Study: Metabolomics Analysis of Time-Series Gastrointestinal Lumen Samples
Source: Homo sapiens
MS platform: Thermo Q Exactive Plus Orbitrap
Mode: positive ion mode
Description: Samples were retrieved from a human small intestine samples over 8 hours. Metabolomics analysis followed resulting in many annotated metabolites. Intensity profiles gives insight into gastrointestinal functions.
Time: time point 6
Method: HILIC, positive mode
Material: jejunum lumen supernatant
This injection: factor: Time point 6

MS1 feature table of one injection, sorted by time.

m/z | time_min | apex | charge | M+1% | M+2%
111.0920 | 13.97 | 8.2e5 | - | - | -
214.1511 | 13.97 | 3.4e5 | - | - | -
72.0810 | 13.97 | 8.8e5 | - | - | -
77.0387 | 13.98 | 2.1e6 | 1 | 7 | -
214.1022 | 13.98 | 1.3e6 | 1 | 10 | -
80.9481 | 13.98 | 4.0e5 | - | - | -
92.0371 | 13.98 | 3.3e5 | - | - | -
101.0793 | 14.00 | 5.0e5 | - | - | -
113.1076 | 14.01 | 8.6e5 | - | - | -
214.0333 | 14.01 | 6.2e5 | 1 | 11 | -
214.1445 | 14.02 | 5.7e5 | - | - | -
88.1123 | 14.03 | 3.2e5 | - | - | -
84.0810 | 14.04 | 8.9e5 | - | - | -
122.0967 | 14.05 | 1.6e6 | - | - | -
105.0450 | 14.05 | 1.8e5 | - | - | -
163.1333 | 14.05 | 1.0e6 | - | - | -
111.0920 | 14.05 | 7.6e5 | - | - | -
214.0298 | 14.06 | 4.1e5 | - | - | -
196.1742 | 14.06 | 2.9e5 | - | - | -
198.1899 | 14.06 | 1.7e5 | - | - | -
72.0810 | 14.07 | 6.9e5 | - | - | -
115.1233 | 14.07 | 2.9e5 | - | - | -
77.0386 | 14.08 | 1.7e6 | - | - | -
60.0448 | 14.08 | 1.2e6 | - | - | -
101.0793 | 14.08 | 5.5e5 | - | - | -
80.9480 | 14.08 | 3.9e5 | - | - | -
113.1076 | 14.09 | 7.2e5 | - | - | -
214.0359 | 14.09 | 4.5e5 | - | - | -
118.0865 | 14.09 | 5.6e5 | - | - | -
114.0917 | 14.09 | 4.3e5 | - | - | -
214.1162 | 14.11 | 1.5e5 | - | - | -
214.0330 | 14.11 | 6.8e5 | - | - | -
214.0302 | 14.12 | 4.6e5 | - | - | -
113.1076 | 14.12 | 6.5e5 | - | - | -
77.0387 | 14.12 | 2.0e6 | - | - | -
75.1000 | 14.12 | 4.3e5 | - | - | -
84.0810 | 14.13 | 1.1e6 | - | - | -
83.0606 | 14.13 | 9.1e5 | - | - | -
72.0810 | 14.13 | 6.4e5 | - | - | -
113.1076 | 14.13 | 7.0e5 | - | - | -
196.1742 | 14.13 | 2.8e5 | - | - | -
144.9826 | 14.14 | 6.9e5 | - | - | -
214.0998 | 14.14 | 1.3e6 | - | - | -
78.0421 | 14.14 | 1.7e5 | - | - | -
83.0606 | 14.15 | 8.8e5 | - | - | -
214.0363 | 14.16 | 2.9e5 | - | - | -
84.0810 | 14.17 | 1.2e6 | - | - | -
72.0810 | 14.17 | 6.1e5 | - | - | -
102.1280 | 14.17 | 5.5e5 | - | - | -
214.1441 | 14.17 | 4.3e5 | - | - | -
111.0920 | 14.18 | 6.4e5 | - | - | -
84.0810 | 14.19 | 1.2e6 | - | - | -
198.1773 | 14.19 | 1.8e5 | - | - | -
84.0810 | 14.20 | 1.2e6 | - | - | -
101.0793 | 14.20 | 5.2e5 | - | - | -
80.9481 | 14.20 | 4.0e5 | - | - | -
214.0341 | 14.21 | 6.7e5 | 1 | 11 | -
111.0920 | 14.21 | 6.3e5 | - | - | -
102.1280 | 14.21 | 5.7e5 | - | - | -
113.1076 | 14.21 | 5.9e5 | - | - | -
61.0400 | 14.22 | 3.1e5 | - | - | -
88.1123 | 14.23 | 2.8e5 | - | - | -
72.0810 | 14.23 | 4.9e5 | - | - | -
214.0367 | 14.23 | 2.9e5 | - | - | -
84.0810 | 14.24 | 1.6e6 | - | - | -
214.1162 | 14.25 | 2.0e5 | - | - | -
72.0810 | 14.25 | 5.2e5 | - | - | -
75.1000 | 14.25 | 4.3e5 | - | - | -
214.0307 | 14.25 | 5.6e5 | - | - | -
214.1505 | 14.26 | 5.3e5 | - | - | -
78.0421 | 14.26 | 1.8e5 | - | - | -
80.9481 | 14.26 | 3.9e5 | - | - | -
102.1280 | 14.27 | 5.5e5 | - | - | -
119.0688 | 14.27 | 3.1e5 | - | - | -
214.1126 | 14.28 | 2.0e5 | - | - | -
102.1280 | 14.29 | 5.2e5 | - | - | -
77.0387 | 14.30 | 2.0e6 | - | - | -
72.0810 | 14.30 | 4.3e5 | - | - | -
135.1019 | 14.30 | 5.1e5 | - | - | -
214.1469 | 14.30 | 6.7e5 | - | - | -
95.0494 | 14.30 | 5.5e5 | - | - | -
142.0042 | 14.30 | 2.1e5 | - | - | -
113.1076 | 14.31 | 4.9e5 | - | - | -
80.9480 | 14.31 | 3.5e5 | - | - | -
83.0606 | 14.32 | 9.8e5 | - | - | -
60.0448 | 14.32 | 1.6e6 | - | - | -
84.0810 | 14.32 | 1.5e6 | - | - | -
114.0917 | 14.33 | 4.2e5 | - | - | -
163.1333 | 14.33 | 9.6e5 | - | - | -
102.1280 | 14.33 | 5.7e5 | - | - | -
119.0688 | 14.33 | 3.2e5 | - | - | -
111.0920 | 14.34 | 5.6e5 | - | - | -
122.0969 | 14.35 | 1.4e6 | - | - | -
214.0332 | 14.36 | 6.6e5 | 1 | 13 | -
111.0920 | 14.36 | 5.3e5 | - | - | -
214.1507 | 14.36 | 5.2e5 | - | - | -
95.0494 | 14.38 | 4.9e5 | - | - | -
75.1000 | 14.38 | 4.6e5 | - | - | -
84.0810 | 14.39 | 1.3e6 | - | - | -
80.9481 | 14.39 | 3.0e5 | - | - | -
113.1076 | 14.40 | 4.5e5 | - | - | -
158.0305 | 14.40 | 1.6e5 | - | - | -
122.0968 | 14.41 | 1.6e6 | - | - | -
101.0793 | 14.41 | 5.9e5 | - | - | -
84.0810 | 14.41 | 1.1e6 | - | - | -
214.1472 | 14.41 | 6.7e5 | - | - | -
214.0363 | 14.41 | 4.4e5 | - | - | -
111.0920 | 14.42 | 5.6e5 | - | - | -
92.0372 | 14.42 | 5.1e5 | - | - | -
102.1280 | 14.42 | 5.0e5 | - | - | -
80.9481 | 14.42 | 2.9e5 | - | - | -
214.0301 | 14.43 | 5.1e5 | - | - | -
78.0421 | 14.43 | 1.7e5 | - | - | -
116.1073 | 14.44 | 2.0e5 | - | - | -
83.0606 | 14.45 | 8.0e5 | - | - | -
102.1280 | 14.45 | 5.5e5 | - | - | -
114.0917 | 14.45 | 4.5e5 | - | - | -
101.0793 | 14.45 | 5.6e5 | - | - | -
135.1020 | 14.45 | 5.5e5 | - | - | -
214.1516 | 14.45 | 2.5e5 | - | - | -
77.0387 | 14.46 | 2.0e6 | - | - | -
163.1333 | 14.46 | 1.0e6 | - | - | -
214.0330 | 14.46 | 6.3e5 | - | - | -
61.0400 | 14.46 | 3.0e5 | - | - | -
142.1595 | 14.46 | 2.1e5 | - | - | -
214.0361 | 14.47 | 3.7e5 | - | - | -
84.0810 | 14.48 | 8.5e5 | - | - | -
101.0793 | 14.48 | 5.7e5 | - | - | -
111.0920 | 14.49 | 5.4e5 | - | - | -
84.0810 | 14.49 | 5.9e5 | - | - | -
113.1076 | 14.49 | 4.0e5 | - | - | -
214.1456 | 14.50 | 6.2e5 | - | - | -
75.1000 | 14.50 | 4.1e5 | - | - | -
214.1127 | 14.50 | 1.6e5 | - | - | -
60.0447 | 14.51 | 8.6e5 | - | - | -
102.1280 | 14.51 | 5.5e5 | - | - | -
198.1773 | 14.52 | 2.0e5 | - | - | -
142.0041 | 14.52 | 1.7e5 | - | - | -
77.0387 | 14.52 | 2.0e6 | - | - | -
75.1000 | 14.52 | 4.4e5 | - | - | -
60.0448 | 14.52 | 8.9e5 | - | - | -
83.0606 | 14.52 | 7.7e5 | - | - | -
214.1491 | 14.53 | 6.1e5 | 1 | 10 | -
135.1019 | 14.53 | 5.7e5 | - | - | -
142.0042 | 14.55 | 1.6e5 | - | - | -
60.0448 | 14.55 | 9.6e5 | - | - | -
84.0810 | 14.55 | 4.1e5 | - | - | -
61.0400 | 14.56 | 2.7e5 | - | - | -
114.0917 | 14.56 | 4.1e5 | 1 | 7 | -
101.0793 | 14.56 | 6.1e5 | - | - | -
75.1000 | 14.56 | 4.2e5 | - | - | -
214.0298 | 14.57 | 4.6e5 | - | - | -
83.0606 | 14.57 | 6.3e5 | - | - | -
214.1465 | 14.58 | 5.7e5 | - | - | -
79.0214 | 14.58 | 3.9e5 | - | - | -
214.1438 | 14.59 | 2.5e5 | - | - | -
75.1000 | 14.59 | 3.9e5 | - | - | -
111.0920 | 14.60 | 4.8e5 | - | - | -
113.1076 | 14.60 | 3.4e5 | - | - | -
102.1280 | 14.61 | 4.9e5 | - | - | -
196.1742 | 14.61 | 3.5e5 | - | - | -
214.1446 | 14.63 | 4.1e5 | - | - | -
214.0305 | 14.64 | 4.8e5 | - | - | -
135.1020 | 14.64 | 5.8e5 | - | - | -
111.0920 | 14.65 | 4.4e5 | - | - | -
61.0400 | 14.65 | 2.4e5 | - | - | -
214.1500 | 14.65 | 4.9e5 | - | - | -
101.0793 | 14.65 | 5.7e5 | - | - | -
122.0969 | 14.66 | 1.4e6 | - | - | -
60.0448 | 14.66 | 8.9e5 | - | - | -
196.1618 | 14.66 | 1.6e5 | - | - | -
214.0304 | 14.67 | 4.4e5 | 1 | 18 | -
214.1503 | 14.67 | 4.9e5 | - | - | -
75.1000 | 14.67 | 3.8e5 | - | - | -
135.1019 | 14.68 | 5.9e5 | - | - | -
79.0214 | 14.68 | 3.3e5 | - | - | -
142.0042 | 14.68 | 2.0e5 | - | - | -
60.0447 | 14.69 | 7.6e5 | - | - | -
83.0606 | 14.69 | 6.4e5 | - | - | -
198.1774 | 14.69 | 2.1e5 | - | - | -
101.0793 | 14.70 | 5.6e5 | - | - | -
102.1280 | 14.70 | 4.8e5 | - | - | -
77.0387 | 14.71 | 1.7e6 | 1 | 9 | -
163.1333 | 14.71 | 1.1e6 | - | - | -
83.0606 | 14.72 | 6.8e5 | 1 | 4 | -
75.1000 | 14.73 | 3.9e5 | - | - | -
198.1773 | 14.75 | 2.0e5 | - | - | -
83.0606 | 14.75 | 5.5e5 | - | - | -
214.0347 | 14.75 | 5.2e5 | - | - | -
111.0920 | 14.76 | 4.2e5 | - | - | -
60.0447 | 14.77 | 7.8e5 | - | - | -
114.0917 | 14.78 | 4.0e5 | - | - | -
198.1773 | 14.80 | 2.0e5 | - | - | -
83.0606 | 14.81 | 6.0e5 | - | - | -
102.1280 | 14.81 | 4.3e5 | - | - | -
77.0387 | 14.82 | 1.6e6 | - | - | -
214.1457 | 14.82 | 5.6e5 | - | - | -
75.1000 | 14.82 | 4.0e5 | - | - | -
95.0494 | 14.82 | 4.1e5 | - | - | -
83.0606 | 14.83 | 6.4e5 | - | - | -
